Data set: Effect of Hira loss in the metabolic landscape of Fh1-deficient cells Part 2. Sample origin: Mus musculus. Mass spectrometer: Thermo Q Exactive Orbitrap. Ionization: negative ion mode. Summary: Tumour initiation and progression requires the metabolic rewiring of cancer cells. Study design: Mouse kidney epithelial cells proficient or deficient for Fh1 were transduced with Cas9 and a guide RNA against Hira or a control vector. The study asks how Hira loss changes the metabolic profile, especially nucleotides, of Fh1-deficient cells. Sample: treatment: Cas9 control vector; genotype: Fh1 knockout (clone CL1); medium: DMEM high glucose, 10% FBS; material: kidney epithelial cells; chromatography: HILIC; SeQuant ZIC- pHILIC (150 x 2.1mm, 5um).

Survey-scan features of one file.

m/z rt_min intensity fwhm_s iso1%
268.925 18.70 1.6e5 38 -
272.922 18.70 9.5e4 40 -
408.855 18.70 8.7e4 18 -
506.833 18.70 7.6e4 28 -
73.030 18.72 5.2e5 19 -
87.009 18.74 4.0e5 38 -
346.855 18.76 1.1e5 37 -
452.820 18.78 9.8e4 34 -
240.890 18.82 1.3e5 55 -
280.882 18.87 1.2e5 47 -
436.846 18.87 7.8e4 47 -
306.922 18.87 7.5e4 72 -
102.056 18.89 2.9e5 56 -
194.906 18.91 1.3e5 64 -
330.881 18.95 1.2e5 56 -
89.025 18.97 9.0e5 15 -
85.030 18.99 4.2e5 31 -
116.929 19.04 6.6e5 87 -
101.024 19.04 3.4e5 87 -
146.966 19.04 1.2e5 40 -
370.873 19.04 1.0e5 60 -
73.030 19.06 5.0e5 9 -
94.981 19.12 7.6e5 87 -
224.916 19.12 2.9e5 101 -
328.879 19.12 8.1e4 52 -
138.020 19.14 6.7e5 10 -
73.030 19.14 4.8e5 9 -
115.040 19.14 3.9e5 97 -
246.930 19.14 1.1e5 113 -
264.909 19.16 1.8e5 87 -
84.009 19.19 4.3e5 19 -
89.025 19.21 8.6e5 22 -
118.051 19.25 2.0e5 130 -
78.959 19.27 1.0e5 63 -
73.030 19.29 4.5e5 5 6
73.030 19.40 4.5e5 10 -
87.009 19.40 3.9e5 18 -
158.944 19.40 2.3e5 260 -
78.959 19.42 1.0e5 13 -
180.958 19.46 1.2e5 150 -
85.030 19.53 4.1e5 18 -
143.916 19.55 4.1e5 5 -
102.064 19.55 3.8e5 6 -
99.926 19.55 1.6e5 5 -
83.025 19.55 1.4e5 5 -
117.929 19.55 8.2e4 79 -
138.020 19.57 7.0e5 17 -
266.929 19.57 1.3e5 161 -
87.009 19.59 4.0e5 30 -
89.025 19.61 8.7e5 6 -
84.009 19.66 4.1e5 14 -
85.030 19.66 4.0e5 8 -
115.040 19.68 3.9e5 21 -
73.030 19.70 5.0e5 18 -
78.959 19.70 8.8e4 12 -
216.928 19.79 7.3e4 172 -
89.025 19.81 9.1e5 9 -
138.020 19.81 6.6e5 9 -
200.958 19.81 1.5e5 180 -
85.030 19.85 4.0e5 15 -
118.952 19.87 9.5e4 234 -
89.025 19.96 8.7e5 9 -
138.020 19.96 6.7e5 8 -
74.994 19.96 9.3e4 160 -
78.959 19.96 9.3e4 13 -
84.009 20.02 3.6e5 19 -
116.929 20.04 3.5e5 36 -
222.915 20.06 1.0e5 155 -
338.989 20.09 9.1e4 152 -
142.051 20.09 8.4e4 15 -
101.024 20.11 3.6e5 31 -
121.041 20.11 1.1e5 203 -
102.056 20.19 2.8e5 78 -
106.041 20.19 1.8e5 27 -
122.036 20.21 8.6e4 29 -
84.009 20.26 4.2e5 22 -
73.030 20.28 4.8e5 22 -
87.009 20.28 4.2e5 32 -
89.025 20.30 8.9e5 12 -
85.030 20.34 4.2e5 26 -
89.025 20.41 9.0e5 6 -
90.971 20.41 3.5e5 159 -
121.051 20.41 8.0e4 215 -
101.024 20.49 3.6e5 5 -
138.020 20.60 6.8e5 18 -
114.952 20.60 1.0e5 122 -
87.009 20.62 3.9e5 12 -
142.051 20.62 1.1e5 102 -
176.942 20.62 8.2e4 123 -
94.981 20.64 7.1e5 22 -
102.056 20.64 3.0e5 35 -
118.051 20.64 2.0e5 95 -
172.970 20.64 1.0e5 120 -
78.959 20.64 9.3e4 23 -
125.036 20.64 7.7e4 91 -
84.009 20.66 3.9e5 13 -
120.972 20.66 2.3e5 162 -
134.986 20.66 1.0e5 143 -
140.966 20.66 1.0e5 142 -
148.052 20.66 8.8e4 12 -
118.009 20.66 8.6e4 192 -
191.020 20.68 2.8e5 82 -
156.949 20.68 1.0e5 115 -
89.025 20.75 9.0e5 14 -
109.041 20.79 2.5e5 95 -
114.020 20.79 2.3e5 226 -
83.025 20.79 1.6e5 15 -
156.943 20.79 1.6e5 147 -
92.026 20.79 1.1e5 247 -
136.052 20.79 8.0e4 20 -
85.030 20.81 4.6e5 42 5
116.929 20.85 3.9e5 9 -
99.926 20.85 1.1e5 5 -
84.009 20.90 3.5e5 13 -
94.981 20.92 6.6e5 6 -
194.952 20.94 9.2e4 164 -
101.024 20.98 3.7e5 93 -
87.009 21.00 4.2e5 27 -
89.025 21.02 8.7e5 13 -
115.040 21.07 3.7e5 6 -
100.986 21.09 4.6e5 6 -
73.030 21.11 5.3e5 37 -
138.020 21.17 6.8e5 23 -
235.122 21.17 1.7e5 26 17
94.981 21.19 6.6e5 17 -
87.009 21.21 4.1e5 23 -
85.030 21.26 4.3e5 14 5
84.009 21.28 4.4e5 23 -
98.025 21.30 7.7e5 257 -
102.056 21.34 2.8e5 25 -
89.025 21.36 8.2e5 9 -
73.030 21.36 5.3e5 17 -
100.986 21.38 4.6e5 12 -
102.064 21.38 4.0e5 10 -
85.030 21.49 4.3e5 17 -
96.970 21.56 9.6e5 44 -
138.020 21.60 7.3e5 31 -
84.009 21.62 4.2e5 9 -
78.959 21.62 8.0e4 129 -
89.025 21.70 7.7e5 26 -
80.917 21.75 2.2e5 75 -
102.064 21.77 4.1e5 6 -
106.041 21.77 2.1e5 6 -
83.025 21.79 1.3e5 6 -
73.030 21.81 5.4e5 33 -
115.040 21.81 4.0e5 59 -
116.929 21.88 5.3e5 5 -
85.030 21.88 4.4e5 19 -
99.926 21.88 7.6e4 14 -
84.009 21.90 4.4e5 27 -
106.041 21.90 1.4e5 5 -
138.020 21.98 7.5e5 12 -
85.030 22.07 4.2e5 20 -
138.020 22.11 7.3e5 19 -
73.030 22.13 5.5e5 11 -
128.035 22.15 8.8e5 258 -
100.986 22.19 4.2e5 9 -
115.040 22.19 4.0e5 13 -
102.056 22.19 2.9e5 60 -
94.981 22.22 7.5e5 86 -
84.009 22.26 4.3e5 9 -
89.024 22.30 6.4e5 5 -
115.040 22.32 4.1e5 11 -
89.025 22.34 7.7e5 11 -
100.986 22.34 4.1e5 15 -
118.051 22.36 2.1e5 57 -
429.184 22.43 1.8e5 47 -
85.030 22.49 4.6e5 48 -
138.020 22.53 7.7e5 19 -
96.970 22.53 7.5e5 8 -
102.056 22.53 2.7e5 110 -
142.051 22.53 9.2e4 100 -
89.025 22.58 7.7e5 27 -
115.040 22.58 3.8e5 11 -
73.030 22.68 6.4e5 29 -
115.040 22.75 4.0e5 6 -
106.041 22.75 1.1e5 13 -
138.020 22.79 7.8e5 20 -
100.986 22.79 4.1e5 29 -
74.991 22.83 1.6e5 334 -
84.009 22.87 5.1e5 55 -
118.051 22.92 2.3e5 36 -
106.041 22.92 1.7e5 5 -
115.040 22.94 3.9e5 15 -
89.025 22.98 7.0e5 8 -
94.981 23.02 8.0e5 32 -
194.906 23.04 2.8e5 5 -
117.929 23.04 1.1e5 5 -
89.025 23.06 6.8e5 12 -
96.970 23.09 7.2e5 24 -
115.040 23.09 3.7e5 5 -
85.030 23.11 4.7e5 8 6
100.986 23.15 4.1e5 8 -
94.981 23.26 8.0e5 6 -
89.025 23.28 6.8e5 14 -
138.020 23.30 7.9e5 13 -
87.009 23.32 4.0e5 22 -
73.030 23.34 5.7e5 42 -
84.009 23.43 4.7e5 22 -
118.051 23.45 2.2e5 9 -
